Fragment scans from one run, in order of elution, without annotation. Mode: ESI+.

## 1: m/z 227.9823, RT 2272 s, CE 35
186.8655 (999), 199.2084 (23), 209.9741 (50)

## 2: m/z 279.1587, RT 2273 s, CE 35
149.0103 (369), 167.0467 (117), 205.0273 (999), 221.1566 (24), 234.9782 (25), 237.8577 (99), 261.0522 (119)

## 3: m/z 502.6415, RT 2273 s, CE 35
171.1709 (85), 281.1707 (85), 336.2847 (88), 408.8771 (107), 411.0113 (276), 421.4152 (591), 438.7974 (154), 453.3115 (207), 458.1496 (182), 459.4971 (234), 461.1364 (193), 461.8078 (110), 464.9199 (381), 466.9903 (225), 467.8460 (228), 473.8569 (153), 476.9158 (244), 480.1957 (156), 481.5043 (408), 484.5076 (516), 485.4834 (70), 493.4352 (999)

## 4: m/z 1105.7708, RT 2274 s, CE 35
443.4014 (666), 972.7148 (419), 980.0023 (333), 989.9403 (276), 1023.5291 (95), 1050.1606 (999), 1061.3982 (295), 1074.7170 (419), 1076.2197 (345), 1085.6952 (84)

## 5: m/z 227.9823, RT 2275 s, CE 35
186.8486 (999), 210.1799 (31)

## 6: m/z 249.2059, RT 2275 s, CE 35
100.9522 (31), 114.8809 (319), 117.0106 (83), 161.0477 (20), 173.0268 (999), 174.8762 (89), 190.7858 (25), 193.0434 (49), 203.2104 (30), 207.0322 (32), 208.1984 (51), 221.1009 (64), 231.1187 (197), 233.9317 (21)

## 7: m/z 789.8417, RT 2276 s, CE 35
503.1977 (83), 578.1345 (83), 622.5152 (299), 642.7144 (528), 701.3901 (261), 709.7914 (161), 715.9500 (350), 719.0273 (291), 729.8426 (271), 735.7121 (277), 744.1662 (143), 750.8406 (208), 758.3842 (236), 760.8685 (464), 764.6547 (223), 772.2169 (999), 783.7990 (542)

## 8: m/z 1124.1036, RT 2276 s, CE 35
534.1467 (265), 768.0175 (320), 781.2179 (316), 892.2000 (823), 991.1938 (531), 992.2699 (260), 1033.9275 (223), 1085.9813 (999), 1096.4880 (655), 1105.7095 (356)

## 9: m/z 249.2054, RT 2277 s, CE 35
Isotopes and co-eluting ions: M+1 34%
100.9497 (72), 114.9240 (376), 116.9892 (186), 132.9931 (36), 173.0932 (999), 174.8656 (138), 191.0109 (21), 192.9259 (34), 203.1132 (68), 208.0223 (78), 208.9734 (28), 216.9791 (25), 220.9875 (50), 231.0402 (138)

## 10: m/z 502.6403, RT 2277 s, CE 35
181.9285 (77), 205.0527 (71), 223.8955 (145), 321.7288 (130), 386.0847 (129), 386.9748 (78), 415.2877 (99), 416.2046 (119), 425.2923 (140), 438.8946 (847), 440.8783 (45), 456.5398 (111), 457.2131 (150), 459.3657 (149), 460.0220 (303), 463.6750 (895), 466.0499 (401), 474.5067 (77), 484.1959 (999), 485.3820 (768), 487.7011 (213), 492.9464 (628)

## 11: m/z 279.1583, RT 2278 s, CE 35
148.9766 (258), 166.9788 (110), 204.9280 (999), 237.9705 (84), 261.1949 (100)

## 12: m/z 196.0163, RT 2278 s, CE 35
95.1001 (22), 138.0558 (999), 139.1054 (161), 152.0630 (32), 153.0684 (37), 154.9269 (705), 165.1676 (34), 168.1295 (20), 172.9369 (47), 177.0756 (34), 184.0303 (26)

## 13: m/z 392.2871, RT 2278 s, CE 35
148.9885 (999), 150.0728 (524), 166.9418 (226), 262.0618 (59), 266.2678 (64), 271.1795 (59), 278.7864 (136), 279.8366 (323), 301.6722 (81), 311.1654 (164), 315.0887 (102), 329.1186 (41), 332.9413 (70), 347.1382 (54), 348.8738 (313), 351.0347 (76), 365.0699 (77), 368.7815 (46), 371.2043 (338), 374.2837 (43), 378.1645 (111), 380.0961 (234)

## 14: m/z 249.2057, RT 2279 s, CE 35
101.0116 (44), 114.8681 (386), 116.9656 (81), 132.9346 (22), 149.1389 (24), 160.9258 (28), 172.9760 (999), 174.8006 (115), 190.9669 (34), 193.0404 (55), 203.0509 (40), 205.0117 (21), 208.0625 (39), 208.9663 (22), 221.0045 (60), 231.1199 (252), 240.1099 (20)

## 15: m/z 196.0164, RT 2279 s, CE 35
89.0776 (20), 110.0566 (34), 124.0366 (36), 138.0667 (999), 139.0807 (120), 151.1916 (59), 152.0599 (57), 154.8716 (895), 163.1706 (42), 168.0505 (37), 172.8180 (38), 177.2056 (60), 178.1781 (63), 179.1135 (22)

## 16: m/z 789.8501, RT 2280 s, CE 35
341.2170 (307), 413.5098 (267), 491.8222 (183), 558.6010 (93), 636.9128 (153), 686.5756 (201), 709.8153 (307), 719.7382 (170), 722.7632 (168), 723.4966 (145), 725.7299 (160), 735.9551 (152), 743.2039 (226), 761.4313 (130), 762.5593 (693), 771.0568 (581), 771.9083 (999), 780.5735 (591)

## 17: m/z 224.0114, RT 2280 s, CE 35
149.1407 (53), 150.9686 (23), 153.1135 (282), 167.0051 (20), 177.0791 (29), 183.0250 (999), 196.1929 (42), 200.8108 (126), 203.1698 (31), 205.1048 (87), 206.1798 (77), 207.0649 (288), 208.1195 (116), 209.1539 (41), 216.2251 (20)

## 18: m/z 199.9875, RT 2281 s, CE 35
158.9294 (999)

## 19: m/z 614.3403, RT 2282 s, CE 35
329.7065 (222), 395.1035 (163), 441.5335 (73), 485.0719 (78), 486.0637 (158), 503.9885 (169), 509.2542 (68), 522.0635 (122), 541.8365 (135), 547.1711 (108), 554.4114 (126), 560.3463 (205), 561.2139 (165), 568.2816 (197), 569.6565 (150), 572.2626 (108), 573.1791 (283), 590.6657 (59), 592.5807 (121), 595.9501 (999), 596.7720 (177), 598.8033 (109)

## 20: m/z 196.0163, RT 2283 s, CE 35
89.1092 (26), 110.1074 (30), 125.0795 (21), 138.1051 (999), 139.1306 (138), 151.0502 (79), 151.8596 (104), 153.1557 (44), 154.9282 (786), 172.9181 (54), 177.0726 (34), 178.1622 (70), 181.0842 (29)

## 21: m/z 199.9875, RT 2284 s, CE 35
158.9551 (999), 181.9805 (24)

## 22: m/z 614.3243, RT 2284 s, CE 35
222.7861 (128), 255.0111 (171), 286.8051 (222), 462.2571 (226), 464.3105 (388), 468.4973 (95), 527.5589 (494), 541.8443 (89), 550.0762 (140), 551.5549 (100), 567.6257 (318), 568.4308 (242), 569.4736 (327), 570.2221 (205), 570.8757 (94), 572.9200 (731), 576.3279 (184), 577.8498 (999), 591.8030 (191), 596.0778 (826), 597.1434 (469), 597.7717 (100)

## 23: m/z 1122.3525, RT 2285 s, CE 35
565.9753 (90), 654.2296 (72), 666.5461 (89), 678.0073 (42), 770.2505 (22), 778.2063 (290), 790.1218 (90), 856.1729 (57), 859.4679 (32), 878.1165 (310), 879.2524 (125), 890.1129 (360), 891.2427 (63), 970.0813 (44), 990.1327 (999), 991.1593 (241), 1113.9075 (44)

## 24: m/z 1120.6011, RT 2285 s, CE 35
441.3342 (357), 716.3657 (170), 778.3077 (481), 878.3473 (262), 990.3538 (999), 1014.3490 (135), 1036.4023 (162), 1056.9186 (125), 1084.7432 (281)

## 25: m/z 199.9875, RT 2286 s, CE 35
158.8839 (999)

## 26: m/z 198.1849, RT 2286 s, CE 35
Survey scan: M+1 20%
66.9700 (185), 69.0278 (480), 78.9621 (193), 80.9709 (565), 82.9466 (999), 86.0520 (188), 93.0303 (619), 95.0576 (527), 97.1112 (934), 100.1230 (385), 104.8788 (226), 105.9485 (228), 106.9866 (627), 109.0233 (186), 111.1133 (371), 114.0604 (455), 121.0180 (508), 125.0223 (228), 128.1415 (341), 139.1165 (154), 163.2102 (250), 180.0921 (440)

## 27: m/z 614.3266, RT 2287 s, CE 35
245.0356 (96), 257.0764 (138), 316.1618 (118), 412.8284 (157), 441.1983 (84), 470.6971 (92), 489.2682 (999), 503.1331 (286), 533.0567 (280), 539.5728 (76), 567.7517 (163), 568.4744 (214), 570.4675 (303), 572.3246 (412), 573.1559 (107), 582.9855 (77), 590.1817 (466), 592.4441 (276), 595.5164 (813), 596.3306 (167), 597.3390 (482), 604.9705 (487)

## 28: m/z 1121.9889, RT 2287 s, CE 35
422.0552 (26), 544.3242 (26), 645.9563 (21), 665.9026 (21), 678.3645 (44), 766.0158 (44), 778.0280 (113), 790.1693 (24), 878.3691 (185), 890.1812 (497), 891.1776 (26), 970.0276 (53), 971.1349 (24), 990.1025 (999), 991.0312 (39)

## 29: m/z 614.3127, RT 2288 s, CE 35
199.1510 (109), 225.2445 (168), 347.9771 (111), 351.0009 (196), 484.3783 (74), 487.6874 (234), 492.8375 (360), 521.2475 (344), 526.5659 (306), 534.8894 (83), 540.4997 (181), 549.7233 (136), 558.8426 (115), 569.8542 (119), 570.8132 (53), 571.7579 (176), 578.3068 (164), 590.3761 (115), 596.2529 (999), 597.2733 (995)

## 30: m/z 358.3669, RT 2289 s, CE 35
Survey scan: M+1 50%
102.0632 (119), 103.0241 (44), 106.0232 (263), 171.1270 (49), 172.0169 (38), 226.7571 (49), 275.2475 (38), 277.0863 (47), 288.2106 (53), 295.2275 (294), 298.0501 (93), 311.9215 (136), 314.3749 (322), 316.7239 (118), 319.3071 (93), 330.3365 (77), 331.1429 (47), 331.8100 (53), 334.8668 (71), 337.3626 (70), 339.8505 (999), 350.3523 (59)

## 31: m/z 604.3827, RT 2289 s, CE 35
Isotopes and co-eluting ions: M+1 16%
207.1248 (999), 263.1804 (460), 317.7407 (98), 363.1975 (38), 420.3634 (23), 429.3968 (33), 467.9440 (23), 473.8361 (41), 475.1083 (681), 505.4678 (49), 510.8857 (65), 530.5526 (118), 531.3389 (475), 557.9842 (94), 560.0695 (22), 563.7373 (33), 564.4854 (134), 567.5498 (35), 580.2368 (106), 583.3303 (75), 586.0308 (163), 586.8973 (83)

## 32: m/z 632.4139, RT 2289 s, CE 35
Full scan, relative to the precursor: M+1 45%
207.0873 (375), 261.2372 (304), 270.7753 (322), 384.2632 (913), 413.3632 (227), 461.9529 (634), 474.4895 (720), 475.1097 (104), 518.8999 (237), 531.3768 (112), 540.0359 (105), 571.5276 (234), 585.8411 (252), 586.9818 (247), 590.7916 (616), 591.5936 (264), 593.9963 (581), 602.0629 (682), 613.6494 (999), 614.3618 (589), 617.3640 (342), 622.8389 (114)

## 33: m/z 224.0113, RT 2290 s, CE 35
123.1094 (20), 145.9594 (22), 152.1808 (132), 153.1031 (204), 166.0153 (34), 177.9655 (48), 180.0828 (33), 182.8779 (999), 196.0384 (61), 200.8614 (125), 205.2316 (75), 206.1621 (82), 207.2151 (208), 208.0801 (136)

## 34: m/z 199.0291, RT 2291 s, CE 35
69.0238 (91), 71.0495 (26), 71.9947 (54), 78.9549 (40), 81.0801 (97), 86.0536 (42), 93.0596 (73), 95.0191 (105), 96.8995 (219), 100.0573 (66), 107.0464 (129), 111.0564 (122), 114.0883 (55), 121.0999 (78), 124.1586 (29), 128.0405 (44), 135.0033 (52), 156.1283 (25), 157.9800 (999), 163.1208 (31), 171.1343 (34), 181.0816 (69)

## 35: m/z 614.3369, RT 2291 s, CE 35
265.1503 (71), 308.8576 (149), 312.9139 (88), 359.0370 (389), 430.3524 (200), 431.7832 (180), 446.2747 (70), 465.3842 (115), 485.4468 (113), 490.9717 (245), 496.8364 (112), 498.2576 (86), 502.0544 (94), 508.2784 (161), 567.7354 (106), 572.7692 (203), 573.7267 (400), 578.1931 (227), 585.7803 (141), 596.2814 (999), 603.1086 (178), 605.8541 (285)

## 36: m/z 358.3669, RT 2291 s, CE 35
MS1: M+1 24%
106.1023 (44), 296.3166 (60), 312.3455 (40), 314.3203 (64), 317.0231 (32), 340.3872 (999), 351.2238 (21)

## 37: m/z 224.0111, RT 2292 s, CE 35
105.9867 (23), 152.0832 (121), 153.0088 (199), 162.0685 (27), 168.0621 (22), 177.1727 (33), 182.8723 (999), 196.2454 (21), 200.8579 (100), 205.1659 (64), 206.1259 (171), 207.1275 (136), 208.1321 (105), 212.0760 (29)

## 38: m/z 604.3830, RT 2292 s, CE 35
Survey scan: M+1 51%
177.1884 (82), 207.0919 (746), 263.1994 (450), 434.3950 (57), 474.8150 (999), 492.1308 (58), 506.1973 (35), 515.1018 (41), 531.0696 (480), 533.4420 (133), 545.3641 (44), 558.0241 (211), 559.0064 (55), 560.7221 (61), 561.6326 (49), 563.0235 (123), 566.2216 (71), 568.7850 (49), 580.8277 (69), 582.2692 (68), 585.9564 (164), 595.2611 (35)

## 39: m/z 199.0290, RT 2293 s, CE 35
69.0248 (83), 71.1058 (24), 72.0701 (45), 78.9373 (30), 81.0181 (79), 83.0782 (193), 93.0514 (74), 95.1213 (102), 97.0777 (157), 98.0265 (31), 100.0131 (65), 107.0359 (159), 108.9112 (35), 111.0496 (121), 113.8790 (52), 121.1068 (94), 128.1313 (68), 156.1562 (31), 157.9660 (999), 163.0719 (37), 181.1950 (56)

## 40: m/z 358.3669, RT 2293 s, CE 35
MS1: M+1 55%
102.0657 (317), 106.1198 (457), 191.1322 (97), 195.2098 (208), 229.0638 (50), 255.2033 (58), 268.2896 (110), 270.2462 (165), 274.1761 (75), 275.2071 (89), 295.1762 (500), 296.3128 (743), 301.1373 (88), 303.8901 (57), 312.3571 (999), 312.9858 (70), 314.3651 (941), 316.9307 (796), 317.8985 (303), 319.8596 (89), 328.0190 (78), 332.8193 (51)

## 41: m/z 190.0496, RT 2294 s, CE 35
149.0245 (999), 162.0010 (41), 166.9133 (37), 172.0993 (281)

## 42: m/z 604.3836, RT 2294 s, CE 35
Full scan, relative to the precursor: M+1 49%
177.0271 (163), 207.1142 (732), 263.1362 (731), 286.1318 (65), 309.3453 (25), 352.3311 (29), 475.0266 (999), 489.2349 (24), 503.9777 (32), 515.3784 (74), 516.8251 (39), 530.8623 (295), 531.6570 (48), 541.1790 (54), 557.7924 (89), 562.8563 (95), 577.2189 (42), 581.3622 (61), 582.3204 (64), 585.9391 (43), 587.1943 (75), 596.4120 (51)

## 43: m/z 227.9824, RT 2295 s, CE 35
167.1636 (38), 168.0389 (24), 186.8911 (999), 210.0578 (40)

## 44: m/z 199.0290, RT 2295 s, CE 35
67.0775 (39), 69.0596 (140), 72.0043 (56), 78.8983 (49), 81.0641 (130), 83.0076 (246), 86.0547 (54), 93.0493 (105), 95.0195 (126), 97.0603 (238), 97.9949 (38), 100.0947 (93), 107.1078 (127), 109.0797 (32), 111.0753 (145), 121.0848 (128), 125.1312 (62), 156.1893 (32), 157.9833 (999), 163.0963 (41), 180.2334 (50), 181.1136 (92)

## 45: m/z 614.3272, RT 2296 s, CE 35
193.1433 (348), 286.9232 (400), 394.9460 (580), 463.2584 (235), 477.2463 (293), 484.9886 (210), 486.9998 (120), 488.6611 (129), 543.3887 (210), 552.1276 (125), 554.8741 (297), 569.3145 (307), 570.5392 (130), 572.7595 (622), 577.9678 (504), 586.9299 (195), 587.8962 (687), 590.5620 (195), 596.2284 (999), 596.9477 (264), 606.4278 (125), 609.6323 (582)

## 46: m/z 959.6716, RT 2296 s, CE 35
560.6130 (605), 848.7180 (817), 850.3640 (363), 897.6584 (999), 922.6715 (891)

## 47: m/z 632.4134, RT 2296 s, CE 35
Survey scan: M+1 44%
207.1958 (544), 262.7576 (244), 325.2566 (129), 363.8668 (659), 468.7607 (193), 474.4631 (250), 531.1118 (133), 543.9056 (147), 550.2341 (245), 568.7047 (190), 572.6097 (147), 585.8734 (816), 588.4979 (261), 590.5654 (688), 592.4752 (104), 599.1382 (139), 608.8123 (101), 609.6334 (549), 613.4485 (128), 615.4160 (147), 621.1218 (999), 622.8864 (255)

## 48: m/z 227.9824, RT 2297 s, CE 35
167.0404 (64), 168.1997 (22), 186.8980 (999), 210.0546 (43), 211.0094 (22)

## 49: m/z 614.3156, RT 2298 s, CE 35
231.1717 (352), 301.0812 (203), 347.4308 (170), 357.9948 (117), 374.4130 (143), 402.4930 (313), 418.7920 (121), 434.2357 (351), 462.0875 (190), 493.1825 (140), 541.9957 (117), 555.7322 (305), 561.9466 (140), 568.0588 (230), 568.9724 (219), 571.2180 (128), 585.5004 (117), 596.2222 (999), 596.9871 (530), 597.7136 (304), 603.6210 (586), 605.0960 (140)

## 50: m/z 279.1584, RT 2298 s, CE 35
148.9573 (423), 167.0193 (180), 201.1253 (21), 204.9719 (999), 236.0125 (22), 237.1141 (39), 237.9887 (111), 243.1913 (42), 251.0792 (24), 261.2155 (153)

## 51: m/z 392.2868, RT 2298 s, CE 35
121.0519 (40), 149.0033 (999), 150.0043 (220), 167.2180 (182), 252.2963 (49), 254.2977 (56), 261.2660 (87), 279.0140 (95), 280.1883 (232), 328.8900 (138), 331.9821 (27), 336.0507 (26), 346.0294 (34), 346.7882 (26), 348.8249 (51), 351.1094 (104), 357.3378 (42), 368.1016 (35), 373.2093 (91), 374.2107 (404), 375.0647 (35), 380.3503 (36)

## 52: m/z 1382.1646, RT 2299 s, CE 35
1363.6501 (999)

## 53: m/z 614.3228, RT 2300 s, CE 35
283.1710 (80), 361.3959 (62), 464.3766 (286), 478.3817 (85), 497.4986 (93), 498.3328 (85), 504.8287 (60), 511.9274 (71), 520.3289 (142), 544.9703 (67), 567.6343 (147), 568.3113 (181), 569.4988 (51), 570.1658 (62), 571.0656 (119), 578.0113 (123), 579.4265 (79), 584.6246 (44), 590.6835 (50), 596.2327 (999), 597.9495 (89), 607.4272 (48)

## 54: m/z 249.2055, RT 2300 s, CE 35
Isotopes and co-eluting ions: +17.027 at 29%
114.8617 (295), 117.0552 (144), 173.0759 (999), 174.9471 (83), 191.1675 (26), 193.1146 (37), 203.1063 (30), 204.8727 (21), 206.9767 (28), 207.9780 (31), 208.8804 (28), 221.0427 (39), 231.0476 (173)

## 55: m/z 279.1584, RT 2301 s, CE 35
149.0350 (350), 166.9027 (146), 205.0269 (999), 221.1643 (27), 236.8578 (28), 237.9392 (53), 261.1278 (88)

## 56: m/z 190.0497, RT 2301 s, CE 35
145.9343 (34), 148.9907 (999), 162.0058 (39), 166.9575 (27), 171.9913 (245), 172.9580 (22)

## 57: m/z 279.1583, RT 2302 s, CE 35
148.9782 (336), 166.9698 (137), 204.8232 (999), 235.0263 (20), 237.2625 (49), 237.9418 (42), 243.1588 (23), 250.9996 (31), 261.0155 (87)

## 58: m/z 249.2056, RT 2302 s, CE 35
100.9083 (75), 114.9529 (288), 116.9174 (151), 134.9919 (20), 172.9630 (999), 175.0131 (86), 191.1980 (21), 203.0336 (61), 208.0156 (22), 208.8508 (24), 220.9592 (39), 231.1072 (139)

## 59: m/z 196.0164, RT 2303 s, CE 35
88.9893 (24), 109.9884 (40), 124.0838 (25), 125.1400 (22), 133.0549 (48), 138.0730 (999), 139.1781 (106), 149.0226 (25), 151.0546 (65), 151.9691 (54), 154.9779 (978), 167.9678 (24), 172.9192 (31), 177.1435 (41), 178.1939 (52), 179.0017 (32)

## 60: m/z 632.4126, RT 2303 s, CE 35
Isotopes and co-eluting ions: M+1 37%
207.1036 (968), 263.2438 (863), 381.4308 (999), 406.4103 (195), 475.2203 (501), 497.0238 (254), 505.4322 (368), 510.2265 (209), 518.0668 (191), 530.9588 (264), 559.8299 (222), 575.3104 (606), 590.8549 (373), 592.0084 (223), 593.6952 (489), 610.4055 (191), 611.8419 (675), 614.2431 (284), 615.0976 (193), 616.2797 (197), 616.9838 (269), 620.2853 (372)

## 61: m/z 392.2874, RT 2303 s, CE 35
148.9693 (999), 150.0440 (424), 164.8877 (43), 166.8038 (361), 193.1157 (62), 233.1655 (37), 257.2310 (35), 260.8120 (71), 274.1758 (56), 278.2308 (61), 279.8562 (249), 285.8537 (43), 294.0642 (65), 311.2110 (38), 312.8938 (40), 323.3230 (40), 346.1071 (37), 349.0744 (133), 350.6986 (205), 354.2207 (90), 374.0343 (199), 375.2533 (124)

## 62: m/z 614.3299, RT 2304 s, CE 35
331.0187 (121), 359.2839 (425), 363.2570 (121), 371.7897 (125), 382.2909 (126), 400.2801 (136), 422.9783 (175), 427.3309 (257), 434.2635 (325), 489.0391 (153), 521.2388 (278), 523.8069 (334), 547.8690 (273), 568.1136 (136), 573.0428 (109), 576.0233 (208), 578.1132 (555), 593.2130 (262), 595.3915 (769), 596.6107 (999), 597.2364 (98), 609.4834 (518)

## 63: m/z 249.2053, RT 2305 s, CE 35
100.8709 (42), 114.9445 (356), 116.9495 (146), 172.9557 (999), 174.9821 (112), 193.0749 (44), 202.9834 (62), 207.9685 (28), 208.9425 (23), 221.1297 (22), 226.0745 (31), 231.0899 (178), 233.1684 (24)

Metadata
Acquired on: LTQ-FT (Thermo Fisher Scientific)
Sample: blank or medium control
Data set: LC-MS analysis of parsley
